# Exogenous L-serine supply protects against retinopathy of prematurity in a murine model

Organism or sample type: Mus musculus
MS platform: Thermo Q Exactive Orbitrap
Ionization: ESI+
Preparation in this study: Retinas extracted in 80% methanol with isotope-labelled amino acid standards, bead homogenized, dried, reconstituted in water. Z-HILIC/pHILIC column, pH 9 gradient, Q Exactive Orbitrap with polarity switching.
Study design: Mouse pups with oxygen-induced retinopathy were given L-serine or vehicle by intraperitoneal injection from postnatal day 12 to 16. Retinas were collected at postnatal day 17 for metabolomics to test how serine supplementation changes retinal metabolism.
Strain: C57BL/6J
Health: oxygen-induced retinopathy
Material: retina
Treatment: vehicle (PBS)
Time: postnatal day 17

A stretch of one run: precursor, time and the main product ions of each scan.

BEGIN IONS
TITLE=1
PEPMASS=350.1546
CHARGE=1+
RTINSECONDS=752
310.2255 39
220.8510 39
218.9756 37
217.0296 100
146.9262 39
134.0154 39
134.0047 50
81.1176 35
76.9844 35
69.9000 62
63.0869 46
END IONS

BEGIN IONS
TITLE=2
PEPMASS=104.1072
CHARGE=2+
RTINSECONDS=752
115.5476 5
104.1073 100
100.6538 3
84.7449 4
81.7201 4
78.3658 5
77.6225 4
69.8996 3
66.1135 4
64.5181 3
63.3924 5
62.9297 10
62.2586 4
62.1611 4
62.1367 4
61.8930 3
60.9671 4
60.8374 4
60.7075 3
60.0814 66
58.0658 17
56.9880 3
END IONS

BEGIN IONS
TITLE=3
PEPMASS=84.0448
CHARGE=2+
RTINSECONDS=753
84.0449 100
78.3648 6
69.8982 4
66.8583 4
66.4083 4
62.7043 4
62.2589 6
62.1624 4
61.6275 7
61.2292 5
60.8385 5
60.8352 4
57.2241 4
56.0502 79
END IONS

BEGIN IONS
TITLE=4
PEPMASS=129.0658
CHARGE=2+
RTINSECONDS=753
137.3142 7
129.0659 13
115.5532 8
115.4945 7
112.0358 6
103.7854 6
96.9085 6
88.4673 7
84.7401 14
84.6395 7
83.0609 100
81.5083 6
75.0612 6
73.4733 6
69.9013 7
68.3104 7
67.3102 7
61.2310 14
61.0991 7
60.0613 7
57.6743 6
54.9355 6
END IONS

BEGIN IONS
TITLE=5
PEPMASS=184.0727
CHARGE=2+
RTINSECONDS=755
184.0734 100
157.2732 10
134.0143 9
124.9997 23
115.5489 9
98.9845 21
97.2343 8
88.4683 9
88.4627 8
86.0969 66
82.3343 10
78.3640 13
71.0737 12
69.9009 11
64.0917 9
62.7126 10
62.1388 11
61.8929 9
61.3624 13
61.0993 9
60.0814 13
58.0657 10
END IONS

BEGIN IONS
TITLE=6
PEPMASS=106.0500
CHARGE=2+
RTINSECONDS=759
88.0397 10
60.0450 100
END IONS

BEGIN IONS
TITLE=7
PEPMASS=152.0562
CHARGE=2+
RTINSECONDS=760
157.2756 4
152.0566 100
128.0452 5
120.1847 5
110.0349 8
100.6566 5
88.4639 6
84.7473 5
84.7420 6
84.0035 4
82.1314 6
78.3642 7
69.9004 5
69.8719 4
64.8040 5
62.9788 6
62.1637 5
61.7599 5
58.6796 5
58.3107 6
55.0299 5
53.3851 4
END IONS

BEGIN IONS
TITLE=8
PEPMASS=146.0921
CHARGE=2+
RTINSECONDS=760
146.0928 9
87.0445 100
86.0605 12
78.3644 5
60.0814 58
60.0566 5
END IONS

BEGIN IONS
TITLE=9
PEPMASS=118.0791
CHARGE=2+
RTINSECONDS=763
134.0113 12
118.0793 100
104.4650 11
100.0762 18
100.0562 53
89.0682 100
88.4697 11
88.0604 15
87.0445 28
84.7427 16
78.3981 11
76.0400 15
72.0563 27
64.2317 12
62.5687 19
62.2599 20
60.9686 15
60.7061 12
60.0626 12
60.0573 54
59.9347 14
59.5532 11
END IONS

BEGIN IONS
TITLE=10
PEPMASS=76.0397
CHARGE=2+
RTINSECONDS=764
88.4658 19
84.7424 27
78.3621 20
76.0398 100
69.8996 23
69.8720 15
62.2975 19
62.2610 17
62.2580 12
62.1380 15
61.4940 18
60.9680 21
60.8361 15
59.6801 20
58.5556 13
58.0656 15
53.1573 12
END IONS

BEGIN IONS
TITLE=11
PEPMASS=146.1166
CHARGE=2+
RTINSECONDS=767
146.1167 11
134.0105 4
128.0817 10
111.0551 5
104.0707 14
87.0445 100
86.0605 82
84.7452 4
83.0604 4
78.3613 5
78.3318 4
69.0340 14
63.2532 5
62.7775 4
60.0815 16
60.0563 31
END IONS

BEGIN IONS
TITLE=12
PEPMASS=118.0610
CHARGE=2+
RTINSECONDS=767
118.0611 39
101.0349 34
100.0560 5
89.0684 13
76.0399 71
73.0402 26
72.0562 100
60.0572 7
55.0297 22
END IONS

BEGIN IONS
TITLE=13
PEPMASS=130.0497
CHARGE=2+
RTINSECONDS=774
130.0496 11
85.0288 5
84.0449 100
78.3655 4
62.2616 5
60.4468 4
56.0502 10
END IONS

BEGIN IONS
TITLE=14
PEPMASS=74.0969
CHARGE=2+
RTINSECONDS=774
89.2058 5
88.4663 7
88.4004 5
87.5917 5
84.7435 8
79.8435 5
78.3637 10
78.3356 5
77.5249 5
76.1360 5
74.0971 100
69.8979 7
64.8020 6
63.5299 6
63.2532 6
62.4321 5
62.2965 5
62.2613 8
61.7608 9
60.8376 7
56.0503 7
END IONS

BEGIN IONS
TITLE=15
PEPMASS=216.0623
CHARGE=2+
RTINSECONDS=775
227.2532 45
222.9476 44
210.7980 39
157.2757 46
100.6562 81
91.3292 43
91.0874 47
88.4688 41
84.7449 73
78.3345 49
73.6471 50
73.4762 39
69.8999 68
64.5183 59
63.6701 51
62.2605 72
62.0608 100
61.8929 43
60.7051 58
59.3633 45
57.1647 35
53.6477 42
END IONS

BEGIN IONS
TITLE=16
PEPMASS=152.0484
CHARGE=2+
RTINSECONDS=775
152.0473 24
100.6566 29
90.7615 19
88.4709 26
88.4657 25
88.3981 17
87.0796 100
86.0719 33
84.7446 27
80.4172 15
79.0482 17
78.3665 32
78.3339 23
77.0681 17
69.8999 31
63.2553 30
62.7150 19
62.2609 22
61.7580 15
61.5075 16
59.0485 88
END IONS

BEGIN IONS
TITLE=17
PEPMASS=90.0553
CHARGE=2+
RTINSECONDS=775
100.6531 64
98.1553 42
85.0673 40
84.7439 74
83.3717 70
81.2237 41
78.3654 82
69.9254 54
69.8987 68
66.2582 44
65.0909 46
64.5183 60
64.0912 47
63.8123 42
62.5696 100
62.5665 51
62.2980 83
62.2606 71
60.0632 45
58.9258 51
57.7034 56
END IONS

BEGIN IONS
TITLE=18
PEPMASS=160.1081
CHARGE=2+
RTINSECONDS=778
160.1081 11
101.0600 83
84.7438 4
83.0498 20
60.0814 100
59.0498 21
58.0659 5
55.0549 80
END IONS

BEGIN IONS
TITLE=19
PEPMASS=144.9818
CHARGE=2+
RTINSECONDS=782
157.2751 12
155.6037 12
134.0109 16
121.9666 92
109.6353 11
90.0227 14
88.4660 15
84.7460 25
82.3355 14
78.3647 23
78.3353 13
69.8999 22
64.8026 11
63.8119 15
62.9297 100
62.8425 15
62.5674 16
62.2980 22
62.2629 15
61.4942 18
60.4474 22
60.2543 12
END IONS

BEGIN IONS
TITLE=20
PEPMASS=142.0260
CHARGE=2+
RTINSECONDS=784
120.1219 56
115.5446 55
104.7364 51
100.6522 64
90.4924 58
84.7449 100
78.3662 71
78.3339 56
72.4389 52
69.9253 48
69.9001 58
69.1686 58
64.6612 50
63.1863 56
62.7356 59
61.6277 61
60.7066 55
57.8498 57
56.7527 51
55.7094 47
52.9912 48
END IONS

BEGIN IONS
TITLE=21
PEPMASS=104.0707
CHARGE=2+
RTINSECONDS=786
87.0446 100
86.0606 28
69.0341 62
68.0502 6
END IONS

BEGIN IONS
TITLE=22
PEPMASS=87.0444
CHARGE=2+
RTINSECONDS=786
100.6555 2
90.9684 1
89.7848 1
87.0446 100
84.7466 1
84.7416 2
83.1624 1
78.3659 3
70.0374 18
69.9005 1
69.0535 1
69.0343 2
62.8425 1
62.2974 2
62.2603 2
62.1382 2
61.4934 1
60.4465 1
58.6804 1
57.7024 1
52.8526 1
51.9572 1
END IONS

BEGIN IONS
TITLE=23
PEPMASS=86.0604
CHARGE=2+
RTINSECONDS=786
86.0605 29
69.0341 100
68.0502 6
END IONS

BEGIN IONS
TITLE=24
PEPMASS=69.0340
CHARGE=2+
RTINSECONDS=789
84.7464 2
84.6397 1
78.3654 2
69.0341 100
67.0073 1
64.2336 1
63.2557 1
62.4338 1
62.2974 2
62.2624 2
62.1635 1
60.4570 1
57.8239 2
57.1054 1
56.0525 1
56.0189 1
55.1269 1
53.0029 6
END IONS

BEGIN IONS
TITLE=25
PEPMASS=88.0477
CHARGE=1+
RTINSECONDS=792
88.0479 100
71.0383 14
56.0709 4
51.0363 4
END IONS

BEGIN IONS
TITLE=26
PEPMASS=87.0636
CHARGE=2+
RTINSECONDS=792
100.6523 5
93.0153 5
84.7432 7
78.3644 8
70.0375 100
69.9015 5
69.8977 5
69.0534 10
69.0342 13
66.8573 5
63.9521 5
63.8099 6
63.1147 5
62.9112 6
62.2946 5
62.2605 8
61.6268 5
61.2309 11
60.3205 6
60.1914 5
59.4284 6
54.1688 5
END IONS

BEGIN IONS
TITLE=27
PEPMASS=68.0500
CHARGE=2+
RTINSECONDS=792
84.7436 1
84.5788 1
83.3718 1
83.0166 1
78.3668 1
69.9006 1
68.0501 100
64.3743 1
63.2544 1
62.8046 1
62.7357 1
62.2598 1
62.1625 1
62.1398 1
61.0973 1
60.7061 1
60.5778 1
58.3098 1
56.7520 1
END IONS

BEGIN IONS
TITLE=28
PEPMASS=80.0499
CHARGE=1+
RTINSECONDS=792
80.0500 100
77.0602 35
69.9252 37
69.8982 50
68.9340 36
62.0258 35
60.9675 46
END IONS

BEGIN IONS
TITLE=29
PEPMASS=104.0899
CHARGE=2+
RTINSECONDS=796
87.0446 100
86.0606 26
69.0341 60
END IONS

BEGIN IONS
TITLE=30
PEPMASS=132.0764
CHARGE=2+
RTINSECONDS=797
132.0767 45
115.5498 5
111.1144 5
100.6516 5
90.0554 100
88.4642 6
84.7462 6
80.3176 5
78.3635 6
69.8989 9
66.8592 6
64.5165 9
63.6699 6
63.2540 5
62.7349 6
62.2602 7
62.1600 5
61.6270 9
60.7068 8
59.1766 6
58.6878 6
58.3088 6
END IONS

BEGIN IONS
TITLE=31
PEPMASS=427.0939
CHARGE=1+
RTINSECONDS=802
427.0961 22
298.0522 27
210.8529 100
177.0311 10
133.9935 10
81.9242 11
69.9007 13
62.0288 9
60.9144 9
60.0612 9
END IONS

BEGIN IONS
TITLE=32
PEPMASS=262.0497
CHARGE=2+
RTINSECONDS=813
262.0504 100
244.0397 12
213.1263 4
213.1010 6
202.9769 47
184.9663 10
176.9613 49
115.5469 2
96.9954 5
90.4916 2
88.4668 3
86.0969 43
84.7447 3
78.3671 2
71.0735 19
69.8997 3
62.7340 2
62.5682 2
62.1402 2
60.0815 14
56.0502 5
END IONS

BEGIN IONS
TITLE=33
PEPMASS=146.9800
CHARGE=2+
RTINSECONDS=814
157.2741 52
123.9646 100
115.5477 39
100.6579 29
100.6514 43
97.2433 34
89.4652 32
88.4665 57
84.7439 49
81.7241 36
78.3665 41
69.8989 39
69.0342 52
64.9279 83
62.8401 34
62.7120 40
62.2961 42
62.2607 64
61.4946 44
59.6821 31
END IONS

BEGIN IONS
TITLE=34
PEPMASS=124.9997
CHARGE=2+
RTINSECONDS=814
140.8339 15
134.0051 14
124.9999 87
115.5427 14
98.9845 100
88.4645 20
84.7450 17
84.5787 14
78.3653 17
78.3334 18
69.8981 15
66.4094 14
65.3809 13
64.5183 13
63.6028 15
62.2315 13
61.8933 17
61.6278 19
61.2316 24
61.2283 16
58.6793 15
57.4620 14
END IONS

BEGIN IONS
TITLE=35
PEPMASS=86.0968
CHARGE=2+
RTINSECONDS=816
88.4667 5
86.0970 18
71.0735 38
69.0341 100
68.0501 6
62.2614 4
58.0658 4
56.0500 7
END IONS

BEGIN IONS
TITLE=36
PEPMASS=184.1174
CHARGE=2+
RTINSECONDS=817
125.0000 50
104.1074 5
98.9846 49
86.0970 100
71.0736 31
60.0814 29
56.0502 8
END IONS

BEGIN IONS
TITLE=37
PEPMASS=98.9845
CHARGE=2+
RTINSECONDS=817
98.9845 100
93.4461 14
84.7443 28
78.3660 18
78.3320 13
69.8998 18
69.4874 14
65.9252 13
65.2378 13
63.5313 14
62.2980 18
62.1390 21
59.6795 16
58.6777 15
56.4454 12
52.5807 12
END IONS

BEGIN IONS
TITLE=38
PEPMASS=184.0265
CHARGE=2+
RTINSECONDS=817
124.9998 57
104.1072 4
98.9845 43
86.0969 100
71.0736 29
60.0814 29
58.0658 5
56.0501 6
END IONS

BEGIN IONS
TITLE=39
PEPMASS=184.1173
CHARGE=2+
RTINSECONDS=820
124.9998 49
98.9845 42
86.0969 100
71.0736 31
60.0814 31
56.0502 5
END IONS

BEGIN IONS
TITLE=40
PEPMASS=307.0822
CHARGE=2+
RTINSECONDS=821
355.0708 20
265.0287 9
231.0429 17
215.4917 25
179.0477 12
177.0316 15
130.0498 62
115.5445 9
88.4676 12
84.7456 16
84.0449 100
78.3642 12
76.0398 22
76.0223 11
64.8034 10
63.1158 13
62.9784 10
62.2609 10
62.1628 10
62.1388 11
61.8949 11
56.0502 19
END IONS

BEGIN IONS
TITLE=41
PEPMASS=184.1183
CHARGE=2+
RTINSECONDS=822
124.9999 54
98.9846 51
86.0969 100
71.0736 29
60.0814 32
58.0659 6
56.0501 7
END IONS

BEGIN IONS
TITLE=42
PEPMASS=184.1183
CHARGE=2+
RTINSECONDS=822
125.0000 50
98.9845 36
86.0969 100
71.0736 33
60.0815 27
56.0503 6
END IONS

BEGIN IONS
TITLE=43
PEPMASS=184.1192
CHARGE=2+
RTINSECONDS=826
124.9999 47
98.9846 37
86.0969 100
71.0736 24
60.0814 28
58.0659 5
56.0502 6
END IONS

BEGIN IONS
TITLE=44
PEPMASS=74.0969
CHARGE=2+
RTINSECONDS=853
92.6602 5
88.4687 6
86.1601 4
84.7432 6
78.3648 5
74.0970 100
69.9018 6
69.0114 4
67.7689 4
65.0908 4
63.1163 5
62.7358 5
62.2610 8
60.8359 5
60.4476 6
59.4279 5
56.4019 5
50.4559 3
END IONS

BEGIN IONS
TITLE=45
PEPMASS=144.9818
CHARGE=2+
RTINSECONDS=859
157.2786 19
121.9664 100
117.0116 16
115.5512 28
91.4448 17
88.4696 27
87.0455 15
78.3693 20
78.3647 27
78.1641 14
69.9014 24
65.8171 17
65.1643 14
63.3929 14
62.9296 93
62.5692 27
62.2597 15
62.1401 14
62.1369 14
60.3075 14
END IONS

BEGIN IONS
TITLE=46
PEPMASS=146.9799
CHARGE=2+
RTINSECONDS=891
168.3814 32
136.5070 30
134.0094 45
123.9642 100
112.9636 33
108.9401 28
102.6486 30
97.7619 30
88.4628 32
84.7430 62
78.3633 39
69.8997 44
69.0340 61
67.4124 31
67.3092 28
64.9279 74
63.5302 30
62.2609 38
62.1393 34
61.2301 48
60.5786 33
58.3101 35
END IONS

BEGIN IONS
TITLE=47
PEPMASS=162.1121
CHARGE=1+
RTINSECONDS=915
162.1124 96
86.1084 73
69.9001 100
69.0122 76
END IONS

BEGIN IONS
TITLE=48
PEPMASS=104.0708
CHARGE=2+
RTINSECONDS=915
115.3436 42
100.6604 45
91.9269 45
88.4703 60
88.4000 43
87.0444 65
86.5995 51
84.7427 100
78.3676 81
76.0369 37
69.9015 61
65.5265 45
62.9296 96
62.7366 47
62.2604 89
60.0815 74
59.8071 44
52.9896 38
END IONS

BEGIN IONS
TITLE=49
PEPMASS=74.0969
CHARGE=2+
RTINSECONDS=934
91.8132 4
84.7418 4
78.3648 7
78.3342 5
74.0970 100
70.5673 3
69.8992 5
68.5409 4
67.1590 5
62.7583 4
62.5689 4
62.2615 5
61.8143 4
61.4940 7
60.7061 3
60.5769 4
60.4485 4
59.5530 4
57.0453 4
56.1683 4
52.6608 3
52.2257 4
END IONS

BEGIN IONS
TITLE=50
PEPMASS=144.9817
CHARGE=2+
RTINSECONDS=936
157.2799 21
150.2622 17
134.0148 24
121.9663 95
88.4663 28
87.0451 23
86.8207 18
84.7469 30
78.3696 23
78.3651 35
78.3365 20
71.6239 18
69.9001 23
68.8540 19
65.5259 25
64.9470 17
62.9298 100
62.2626 23
61.2309 19
59.0504 17
57.3446 17
52.5053 16
END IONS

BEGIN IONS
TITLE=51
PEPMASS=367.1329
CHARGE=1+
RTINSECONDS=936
353.8716 84
302.9311 93
187.1796 100
134.0103 81
101.1213 66
89.9680 72
69.9011 92
64.0930 86
59.0523 67
55.9569 63
END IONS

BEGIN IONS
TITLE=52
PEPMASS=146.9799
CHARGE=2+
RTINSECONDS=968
157.2793 31
134.0078 33
123.9644 71
102.8504 29
100.0675 30
90.1027 26
85.9683 27
84.7430 42
78.3669 40
78.3623 45
77.9950 28
69.8996 48
69.0342 60
64.9280 100
64.8018 35
63.1158 40
62.9784 35
62.2595 42
62.1384 28
56.9874 30
54.9355 27
END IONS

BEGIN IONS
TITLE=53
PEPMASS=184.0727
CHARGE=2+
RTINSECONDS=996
184.0728 100
134.0114 8
128.8888 7
124.9997 13
100.6580 8
98.9844 19
88.4667 8
86.0969 47
85.0699 8
84.7411 12
78.3672 17
71.0736 14
64.0920 11
62.3657 7
60.8369 7
60.4484 6
60.0815 12
59.9331 7
59.1752 8
58.1041 6
END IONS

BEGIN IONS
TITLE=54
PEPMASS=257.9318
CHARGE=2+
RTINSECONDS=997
272.5575 18
246.0462 15
240.3424 16
213.2071 100
165.7887 18
134.0101 25
127.4416 17
111.5798 14
109.4795 16
100.6550 17
88.3980 18
87.2698 15
86.1620 15
84.7429 28
84.5160 17
78.3676 24
69.9014 16
64.8045 18
62.2592 26
61.6257 18
55.7959 14
END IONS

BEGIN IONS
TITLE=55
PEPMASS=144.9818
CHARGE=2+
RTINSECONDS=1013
157.2846 16
134.0144 19
121.9664 100
115.5539 14
102.9954 13
95.2756 14
92.4149 15
88.4708 16
86.1583 16
84.7436 19
78.3683 26
69.9025 19
69.8763 17
63.2548 29
62.9297 98
62.2961 16
62.2591 23
62.1635 19
62.1387 16
61.8926 14
59.3668 14
53.8327 13
END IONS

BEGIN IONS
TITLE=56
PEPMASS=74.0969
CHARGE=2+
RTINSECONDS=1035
88.4689 3
84.7477 4
84.2008 3
84.0019 3
74.0970 100
69.0111 4
67.2601 4
64.8036 4
63.4631 3
63.1165 5
62.9783 3
62.4336 3
61.7598 4
61.2320 4
60.4472 5
59.7413 3
59.4287 5
59.4257 3
END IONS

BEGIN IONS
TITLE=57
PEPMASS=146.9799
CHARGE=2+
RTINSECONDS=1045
123.9641 75
100.6569 33
93.1492 21
88.4657 29
82.1303 20
81.7197 22
78.3667 34
78.3149 20
69.8994 25
69.0340 72
64.9277 100
64.6584 23
63.6712 24
63.1166 25
62.2960 22
62.2625 35
60.5768 26
59.3021 34
56.3860 23
END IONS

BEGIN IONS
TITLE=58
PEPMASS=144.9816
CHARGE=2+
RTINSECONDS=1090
157.2706 16
121.9661 95
106.0299 11
100.6598 13
100.6533 13
84.7459 16
78.3674 16
78.1890 18
69.9014 14
64.0910 21
63.8101 15
63.3928 18
62.9519 13
62.9296 100
62.2621 19
61.8926 12
61.1005 13
60.7070 13
60.4462 18
59.3028 15
56.8689 14
54.1418 13
END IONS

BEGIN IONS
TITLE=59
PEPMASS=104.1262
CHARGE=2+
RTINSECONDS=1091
60.0814 100
59.0735 5
58.0658 17
END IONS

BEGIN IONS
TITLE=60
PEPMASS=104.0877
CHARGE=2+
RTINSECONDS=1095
60.0814 100
58.0658 15
END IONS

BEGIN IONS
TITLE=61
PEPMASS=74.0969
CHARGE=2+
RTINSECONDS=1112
88.4659 4
84.7441 4
78.3643 6
78.3332 4
74.0970 100
69.8987 4
69.8890 4
65.0903 3
64.0917 4
63.1151 4
62.8421 4
62.7135 5
62.4599 4
62.2974 5
62.2606 5
61.4274 3
61.3624 4
58.0663 4
END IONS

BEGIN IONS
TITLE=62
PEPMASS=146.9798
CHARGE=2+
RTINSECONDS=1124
138.2172 34
134.0060 46
123.9643 100
101.3113 41
99.4367 35
93.1481 46
88.4648 37
84.7457 77
79.4514 33
78.3639 42
69.8959 47
69.8727 36
69.0343 81
66.4083 35
64.9281 85
62.2632 47
62.1636 35
62.1396 39
61.7604 44
60.8388 57
60.7066 53
58.3090 39
END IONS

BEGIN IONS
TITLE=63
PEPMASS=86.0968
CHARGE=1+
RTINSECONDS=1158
86.0970 100
69.9000 2
69.0705 13
58.9293 2
END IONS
